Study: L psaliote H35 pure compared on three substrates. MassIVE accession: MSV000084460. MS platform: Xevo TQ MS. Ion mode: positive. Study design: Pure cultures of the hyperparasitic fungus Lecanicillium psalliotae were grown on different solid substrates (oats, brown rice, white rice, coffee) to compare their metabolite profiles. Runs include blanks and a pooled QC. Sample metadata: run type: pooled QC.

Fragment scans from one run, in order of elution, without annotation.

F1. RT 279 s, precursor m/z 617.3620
<mass_to_charge>602.185 601.295 599.290 493.276 475.265 372.238 254.197 253.194 157.102 143.088</mass_to_charge>
<rel_int>13.1 13.2 16.3 34.6 20.8 62.2 13.9 100.0 28.7 14.0</rel_int>

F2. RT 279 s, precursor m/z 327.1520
<mass_to_charge>327.150 309.151 309.076 287.084 286.104 285.101 281.126 280.265 245.046 216.100</mass_to_charge>
<rel_int>100.0 46.1 97.3 51.7 31.9 48.8 36.7 60.9 33.4 44.0</rel_int>

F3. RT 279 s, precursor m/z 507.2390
<mass_to_charge>507.235 490.244 467.143 349.168 348.170 297.122 280.114 279.112 269.130 251.117</mass_to_charge>
<rel_int>15.1 7.3 9.3 25.3 100.0 8.9 23.3 100.0 7.5 22.8</rel_int>

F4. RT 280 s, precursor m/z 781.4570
<mass_to_charge>781.468 765.343 764.435 763.423 706.391 621.329 456.107 395.299 253.196 184.070</mass_to_charge>
<rel_int>90.9 22.6 37.3 100.0 21.8 25.3 24.7 21.5 92.6 51.7</rel_int>

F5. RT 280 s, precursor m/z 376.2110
<mass_to_charge>358.273 358.231 337.148 335.167 334.104 281.189 280.194 276.159 265.164 264.159</mass_to_charge>
<rel_int>54.4 27.5 28.0 26.9 27.1 25.3 27.4 100.0 24.9 75.4</rel_int>

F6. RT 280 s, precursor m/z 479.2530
<mass_to_charge>464.189 463.361 463.338 463.295 463.240 462.336 462.172 453.237 444.334 439.163</mass_to_charge>
<rel_int>5.9 5.7 25.8 4.8 4.3 100.0 4.9 6.3 10.3 6.3</rel_int>

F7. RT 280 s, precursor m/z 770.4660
<mass_to_charge>770.466 753.337 738.277 737.250 280.265 152.072 135.065 135.042 134.060 109.067</mass_to_charge>
<rel_int>59.5 14.4 14.8 14.7 21.4 50.7 21.6 17.7 100.0 15.1</rel_int>

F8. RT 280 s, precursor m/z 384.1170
<mass_to_charge>368.278 367.164 366.298 366.162 348.292 345.211 342.261 341.144 338.141 324.294</mass_to_charge>
<rel_int>60.1 73.8 91.4 100.0 43.4 48.4 61.0 49.7 46.8 61.8</rel_int>

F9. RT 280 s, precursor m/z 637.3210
<mass_to_charge>637.326 620.344 620.232 619.343 619.207 538.179 493.271 480.166 365.223 354.062</mass_to_charge>
<rel_int>100.0 42.3 67.4 50.0 41.8 34.4 57.5 35.7 38.1 45.0</rel_int>

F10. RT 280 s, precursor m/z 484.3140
<mass_to_charge>468.327 468.236 466.172 446.144 444.118 442.213 441.180 426.315 321.112 160.075</mass_to_charge>
<rel_int>54.8 96.6 75.3 42.8 74.0 60.4 43.4 100.0 47.3 68.9</rel_int>

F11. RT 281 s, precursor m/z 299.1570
<mass_to_charge>283.175 283.094 283.063 281.048 280.113 255.210 252.122 237.096 196.057 172.864</mass_to_charge>
<rel_int>25.4 32.8 27.9 24.8 74.8 21.7 100.0 37.8 21.8 21.3</rel_int>

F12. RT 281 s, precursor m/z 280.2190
<mass_to_charge>262.252 250.255 202.050 201.045</mass_to_charge>
<rel_int>41.6 22.4 18.3 100.0</rel_int>

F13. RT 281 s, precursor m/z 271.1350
<mass_to_charge>271.137 255.063 252.126 242.142 168.122 167.118 138.080 105.070 83.060</mass_to_charge>
<rel_int>14.9 3.0 4.8 6.6 11.8 100.0 9.8 6.3 2.3</rel_int>

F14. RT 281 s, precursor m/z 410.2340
<mass_to_charge>373.164 372.176 371.172 370.171 369.171 351.164 282.170 239.073 185.011 182.080</mass_to_charge>
<rel_int>21.0 19.8 100.0 23.4 92.1 25.2 16.3 23.8 10.6 10.5</rel_int>

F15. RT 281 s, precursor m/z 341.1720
<mass_to_charge>325.068 324.133 322.072 303.248 301.074 297.263 296.260 286.037 278.247 267.128</mass_to_charge>
<rel_int>47.2 43.9 38.7 62.2 62.0 47.4 100.0 40.2 50.4 44.1</rel_int>

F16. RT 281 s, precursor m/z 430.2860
<mass_to_charge>415.228 413.310 413.178 412.307 372.305 370.293 352.283 351.160 324.290 306.277</mass_to_charge>
<rel_int>15.7 18.2 15.5 100.0 14.4 30.2 34.4 48.5 22.0 14.6</rel_int>

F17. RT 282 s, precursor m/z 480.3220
<mass_to_charge>465.299 465.216 463.337 463.265 462.341 453.237 438.189 337.183 337.166 208.134</mass_to_charge>
<rel_int>31.7 23.0 43.0 26.5 100.0 34.1 62.5 44.3 23.6 22.9</rel_int>

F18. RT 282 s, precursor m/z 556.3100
<mass_to_charge>556.315 541.330 541.282 539.328 538.317 537.321 516.200 456.232 396.273 350.185</mass_to_charge>
<rel_int>100.0 24.0 16.0 20.1 49.5 15.4 25.0 15.1 18.2 14.8</rel_int>

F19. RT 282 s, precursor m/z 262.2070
<mass_to_charge>248.088 245.118 245.046 243.031 237.159 223.109 207.114 206.117 164.098 150.091</mass_to_charge>
<rel_int>86.2 46.0 85.3 61.2 49.2 100.0 46.0 45.5 47.9 60.1</rel_int>

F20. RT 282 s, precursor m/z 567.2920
<mass_to_charge>549.288 525.290 451.191 450.189 410.230 297.114 271.132 201.056 180.067 154.087</mass_to_charge>
<rel_int>21.1 14.3 33.7 100.0 35.6 33.2 64.5 38.8 14.8 19.3</rel_int>

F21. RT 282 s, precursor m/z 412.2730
<mass_to_charge>374.173 373.169 372.174 371.173 370.174 241.071 185.011 170.995 119.086 91.053</mass_to_charge>
<rel_int>10.9 43.2 24.2 100.0 12.4 10.7 21.6 8.7 66.7 6.5</rel_int>

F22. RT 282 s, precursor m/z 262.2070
<mass_to_charge>248.086 245.124 245.093 237.127 233.129 233.080 220.053 191.076 164.106 150.095</mass_to_charge>
<rel_int>78.2 78.5 100.0 74.4 72.4 65.8 87.6 66.3 85.1 71.8</rel_int>

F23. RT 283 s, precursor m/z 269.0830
<mass_to_charge>252.118 251.119 241.087 237.100 236.093 227.082 209.070 201.098 195.056 167.119</mass_to_charge>
<rel_int>16.1 66.0 9.3 12.4 47.0 100.0 13.3 15.7 8.7 28.3</rel_int>

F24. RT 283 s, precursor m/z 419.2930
<mass_to_charge>404.288 403.265 386.097 381.218 380.224 380.199 368.086 358.274 358.103 340.091</mass_to_charge>
<rel_int>66.7 41.3 86.8 34.5 100.0 37.4 34.3 59.6 31.9 48.5</rel_int>

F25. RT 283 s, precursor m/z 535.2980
<mass_to_charge>518.307 517.305 460.233 440.263 439.258 436.211 422.250 421.249 396.218 192.102</mass_to_charge>
<rel_int>20.9 49.1 13.4 34.8 100.0 15.0 16.8 51.3 15.2 16.4</rel_int>

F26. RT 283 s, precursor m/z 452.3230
<mass_to_charge>438.320 437.261 436.284 436.247 435.279 424.225 424.205 380.242 380.213 260.165</mass_to_charge>
<rel_int>87.2 46.5 33.7 55.3 30.8 40.4 99.6 100.0 40.6 34.8</rel_int>

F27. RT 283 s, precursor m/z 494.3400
<mass_to_charge>479.261 477.357 477.261 476.353 476.252 475.266 390.247 373.240 372.237 162.023</mass_to_charge>
<rel_int>20.1 45.5 15.9 100.0 17.4 16.2 16.9 20.5 53.4 19.9</rel_int>

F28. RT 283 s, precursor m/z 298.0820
<mass_to_charge>298.081 282.275 280.115 279.114 269.130 252.120 251.118 196.057 195.056 167.061</mass_to_charge>
<rel_int>7.5 12.3 30.5 100.0 15.0 21.9 87.6 22.4 78.6 9.3</rel_int>

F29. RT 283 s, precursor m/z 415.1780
<mass_to_charge>386.095 385.091 367.083 357.097 339.086 329.103 311.091 301.071 283.062 255.064</mass_to_charge>
<rel_int>17.1 100.0 44.9 51.7 50.4 25.4 27.3 40.4 18.8 16.2</rel_int>

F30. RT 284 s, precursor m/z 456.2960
<mass_to_charge>442.784 441.304 439.318 438.319 437.263 424.206 386.244 380.221 372.247 326.181</mass_to_charge>
<rel_int>38.6 20.4 53.9 100.0 37.5 83.7 31.2 32.1 24.5 25.9</rel_int>

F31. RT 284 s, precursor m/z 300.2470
<mass_to_charge>283.282 282.279 271.283 270.279 264.268 254.283 252.269 240.269</mass_to_charge>
<rel_int>22.4 100.0 8.8 48.8 13.8 11.5 4.8 3.9</rel_int>

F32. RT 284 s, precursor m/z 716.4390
<mass_to_charge>699.233 685.227 674.434 673.445 672.441 654.432 318.298 230.096 186.108 185.099</mass_to_charge>
<rel_int>8.3 9.0 9.0 38.3 100.0 6.6 11.7 10.8 10.2 84.0</rel_int>

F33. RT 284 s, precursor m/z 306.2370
<mass_to_charge>288.269 279.112 266.252 265.252 264.267 264.170 251.125 251.114 211.052 195.057</mass_to_charge>
<rel_int>23.9 50.1 17.4 79.6 100.0 9.3 14.1 33.7 10.1 18.6</rel_int>

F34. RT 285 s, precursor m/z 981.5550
<mass_to_charge>473.317 320.307 319.304 318.300 300.291 282.277 229.153</mass_to_charge>
<rel_int>2.4 5.7 19.8 100.0 16.6 5.7 5.2</rel_int>

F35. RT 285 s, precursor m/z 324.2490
<mass_to_charge>324.245 307.279 306.279 305.143 284.291 283.281 283.258 282.280 281.148 280.145</mass_to_charge>
<rel_int>5.8 6.9 17.7 4.3 3.9 26.0 19.5 100.0 8.9 30.1</rel_int>

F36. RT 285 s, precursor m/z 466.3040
<mass_to_charge>336.130 315.124 308.141 289.133 279.112</mass_to_charge>
<rel_int>37.3 40.9 100.0 33.2 36.2</rel_int>

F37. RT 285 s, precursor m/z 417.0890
<mass_to_charge>386.096 385.091 367.080 357.095 339.085 329.030 311.087 311.055 301.071 283.060</mass_to_charge>
<rel_int>27.6 100.0 22.4 48.6 37.8 18.8 27.4 19.6 35.5 23.7</rel_int>

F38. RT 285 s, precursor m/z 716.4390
<mass_to_charge>716.438 700.442 698.446 697.437 672.433 613.213 448.121 318.301 197.073 185.100</mass_to_charge>
<rel_int>100.0 35.1 32.7 23.9 33.4 21.6 27.0 93.7 23.0 27.6</rel_int>

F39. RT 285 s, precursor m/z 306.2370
<mass_to_charge>287.162 279.118 267.072 266.996 265.254 264.270 264.162 227.035 225.022 211.050</mass_to_charge>
<rel_int>34.3 38.5 36.5 38.0 91.9 100.0 51.5 54.2 35.5 61.6</rel_int>

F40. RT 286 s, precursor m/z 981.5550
<mass_to_charge>666.296 633.242 422.265 319.305 318.301 300.292 283.282 282.277 239.070 60.045</mass_to_charge>
<rel_int>2.1 3.4 2.2 20.3 100.0 12.4 4.3 11.8 5.0 2.6</rel_int>

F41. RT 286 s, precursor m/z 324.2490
<mass_to_charge>324.252 283.263 282.278 281.147 280.145 213.066 195.055 185.069 167.061</mass_to_charge>
<rel_int>6.6 2.4 4.4 18.0 100.0 3.6 6.4 2.7 8.0</rel_int>

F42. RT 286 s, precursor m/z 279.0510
<mass_to_charge>264.267 262.137 260.239 254.284 252.269 202.050 201.046 195.055 167.060</mass_to_charge>
<rel_int>66.2 8.5 8.8 20.8 28.4 10.1 100.0 23.9 45.6</rel_int>

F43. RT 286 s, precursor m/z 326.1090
<mass_to_charge>282.149 281.146 280.144 224.082 213.067 195.055 185.070 167.061</mass_to_charge>
<rel_int>2.8 19.1 100.0 2.4 3.8 7.0 3.3 13.1</rel_int>

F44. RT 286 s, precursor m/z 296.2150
<mass_to_charge>282.279 279.250 278.248 270.280 268.265 260.237 257.049 254.284 239.038 133.101</mass_to_charge>
<rel_int>19.0 24.6 100.0 6.0 12.2 3.5 4.0 4.4 4.3 2.8</rel_int>

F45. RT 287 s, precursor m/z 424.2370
<mass_to_charge>407.262 406.258 382.259 364.277 363.268 362.267 336.251 306.239 278.219 277.213</mass_to_charge>
<rel_int>3.8 12.4 2.1 6.6 21.4 100.0 11.6 5.4 2.7 17.4</rel_int>

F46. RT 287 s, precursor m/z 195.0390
<mass_to_charge>180.093 180.069 179.084 139.070 138.066 113.963 110.071 72.939</mass_to_charge>
<rel_int>3.1 4.6 4.8 10.3 100.0 15.0 4.2 5.2</rel_int>

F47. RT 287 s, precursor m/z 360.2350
<mass_to_charge>343.265 342.263 324.253 314.267 297.261 296.259 279.251 278.248 266.249 250.104</mass_to_charge>
<rel_int>16.8 81.8 23.3 48.2 20.0 100.0 11.5 41.7 18.6 9.8</rel_int>

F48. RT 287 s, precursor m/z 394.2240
<mass_to_charge>376.204 376.152 355.157 354.162 348.225 309.151 277.153 251.176 251.137 96.044</mass_to_charge>
<rel_int>38.2 47.0 90.5 39.7 54.4 44.7 100.0 63.5 76.2 77.9</rel_int>

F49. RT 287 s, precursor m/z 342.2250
<mass_to_charge>325.071 324.290 324.251 317.130 305.138 297.261 296.258 282.077 279.252 278.247</mass_to_charge>
<rel_int>5.4 4.7 13.6 35.2 9.9 20.7 100.0 12.9 7.7 48.5</rel_int>

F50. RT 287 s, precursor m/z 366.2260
<mass_to_charge>348.280 326.968 324.255 321.260 320.257 319.145 306.239 296.262 279.250 278.247</mass_to_charge>
<rel_int>9.9 15.3 13.7 16.7 62.3 16.8 9.8 13.2 11.0 100.0</rel_int>

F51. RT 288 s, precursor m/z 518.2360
<mass_to_charge>500.238 499.256 450.207 450.184 432.183 424.211 423.202 422.198 404.180 184.072</mass_to_charge>
<rel_int>80.7 48.2 66.7 100.0 77.3 55.7 50.4 53.2 54.0 87.8</rel_int>

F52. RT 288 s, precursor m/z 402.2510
<mass_to_charge>385.292 385.270 384.271 362.262 342.268 320.263 296.256 278.255 260.164 146.084</mass_to_charge>
<rel_int>21.4 24.7 100.0 20.1 22.1 28.1 37.0 24.4 36.7 23.1</rel_int>

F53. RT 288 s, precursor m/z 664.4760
<mass_to_charge>664.476 550.330 549.334 534.140 507.325 325.212 237.152 236.149 189.106 86.096</mass_to_charge>
<rel_int>23.4 7.3 19.0 9.7 12.2 7.3 6.9 100.0 8.1 7.7</rel_int>

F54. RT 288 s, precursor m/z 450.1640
<mass_to_charge>435.244 434.336 432.249 432.192 409.195 407.149 393.266 380.246 286.136 175.119</mass_to_charge>
<rel_int>57.2 42.0 40.8 63.5 40.8 41.6 100.0 41.5 43.0 54.5</rel_int>

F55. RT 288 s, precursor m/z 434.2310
<mass_to_charge>419.268 419.244 419.203 417.244 417.197 416.297 389.246 353.106 333.147 150.090</mass_to_charge>
<rel_int>65.7 77.4 74.5 100.0 67.3 78.9 79.5 68.2 63.7 75.5</rel_int>

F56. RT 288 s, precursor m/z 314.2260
<mass_to_charge>297.074 295.279 295.121 286.146 282.275 276.272 275.074 273.065 272.111 232.096</mass_to_charge>
<rel_int>72.5 42.0 42.7 88.3 68.0 100.0 39.0 51.4 41.0 44.4</rel_int>

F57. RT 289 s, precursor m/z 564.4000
<mass_to_charge>547.281 547.231 546.271 545.302 533.218 486.321 450.196 417.159 289.191 220.091</mass_to_charge>
<rel_int>63.8 54.1 61.4 59.5 78.2 63.1 100.0 55.4 54.3 58.5</rel_int>

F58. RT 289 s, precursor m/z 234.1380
<mass_to_charge>234.136 219.042 206.106 195.932 195.084 195.059 193.099 193.088 178.086 167.116</mass_to_charge>
<rel_int>26.5 18.1 18.2 14.4 100.0 14.2 15.8 14.3 13.0 13.5</rel_int>

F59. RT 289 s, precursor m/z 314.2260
<mass_to_charge>299.181 297.150 295.282 286.145 282.272 277.256 276.270 272.084 272.041 257.104</mass_to_charge>
<rel_int>30.8 24.7 88.0 25.0 38.7 60.1 100.0 35.2 26.2 25.0</rel_int>

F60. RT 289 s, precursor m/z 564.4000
<mass_to_charge>550.339 547.218 546.266 450.187 410.196 332.147 298.145 289.194 271.135 261.154</mass_to_charge>
<rel_int>25.9 50.5 26.1 100.0 28.8 26.0 26.3 35.6 38.7 34.4</rel_int>
